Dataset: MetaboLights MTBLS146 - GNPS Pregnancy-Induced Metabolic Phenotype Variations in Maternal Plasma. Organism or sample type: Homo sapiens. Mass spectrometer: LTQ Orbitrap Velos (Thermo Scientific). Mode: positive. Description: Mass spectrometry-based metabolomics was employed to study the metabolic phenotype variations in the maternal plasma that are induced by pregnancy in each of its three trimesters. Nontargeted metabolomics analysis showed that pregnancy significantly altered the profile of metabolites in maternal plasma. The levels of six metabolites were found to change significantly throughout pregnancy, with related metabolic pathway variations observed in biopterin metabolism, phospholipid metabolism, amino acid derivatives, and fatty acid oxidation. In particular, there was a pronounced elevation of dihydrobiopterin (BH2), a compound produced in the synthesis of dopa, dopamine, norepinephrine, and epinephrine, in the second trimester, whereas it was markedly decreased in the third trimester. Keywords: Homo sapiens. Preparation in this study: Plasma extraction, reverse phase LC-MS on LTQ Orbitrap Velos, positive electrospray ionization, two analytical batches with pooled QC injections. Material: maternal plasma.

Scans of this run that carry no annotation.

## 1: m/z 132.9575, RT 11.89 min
101.059 (100)
88.971 (77)
87.059 (6)
90.062 (3)
116.144 (2)
119.079 (2)

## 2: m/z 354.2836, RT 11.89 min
103.137 (100)
175.096 (86)
337.335 (24)
267.118 (2)

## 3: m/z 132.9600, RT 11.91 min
101.066 (100)
89.008 (82)
105.083 (12)
87.016 (7)
90.103 (3)
88.070 (3)
119.039 (3)

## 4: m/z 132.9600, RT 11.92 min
101.057 (100)
89.001 (79)
105.134 (13)
87.012 (5)
115.133 (4)
88.013 (3)
119.140 (3)
103.082 (2)

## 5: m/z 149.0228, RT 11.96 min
121.091 (100)
117.005 (77)
119.108 (11)
81.077 (4)
122.113 (3)

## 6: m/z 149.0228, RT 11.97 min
116.997 (100)
121.055 (72)
119.036 (19)
93.039 (12)
122.145 (6)
85.119 (5)
126.168 (3)
130.084 (2)

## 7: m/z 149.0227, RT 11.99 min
117.062 (100)
121.036 (92)
131.155 (18)
119.022 (16)
84.992 (7)
120.053 (7)
134.902 (4)
81.111 (4)
145.019 (2)
132.110 (2)

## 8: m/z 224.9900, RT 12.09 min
196.961 (100)
168.140 (86)
181.005 (44)
194.966 (22)
167.022 (13)
210.059 (8)
193.035 (7)
180.184 (6)
179.150 (5)
207.106 (4)

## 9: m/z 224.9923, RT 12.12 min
196.953 (100)
168.162 (83)
181.008 (45)
194.984 (18)
167.033 (15)
193.169 (9)
180.168 (6)
210.099 (6)
209.070 (5)
207.169 (5)

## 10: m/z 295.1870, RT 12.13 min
232.942 (100)
183.076 (56)
277.339 (44)
263.224 (39)
265.219 (15)
264.155 (14)
251.259 (11)
252.303 (10)
238.221 (9)
267.331 (7)

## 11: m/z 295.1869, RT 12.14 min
183.075 (100)
232.927 (98)
277.334 (51)
263.219 (35)
265.141 (18)
251.026 (15)
252.209 (12)
264.098 (11)
267.238 (9)
250.273 (6)

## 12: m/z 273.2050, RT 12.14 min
161.065 (100)
143.075 (75)
241.182 (16)
129.077 (8)
228.154 (4)
230.238 (4)
111.071 (3)
215.170 (3)
227.148 (3)
229.150 (2)
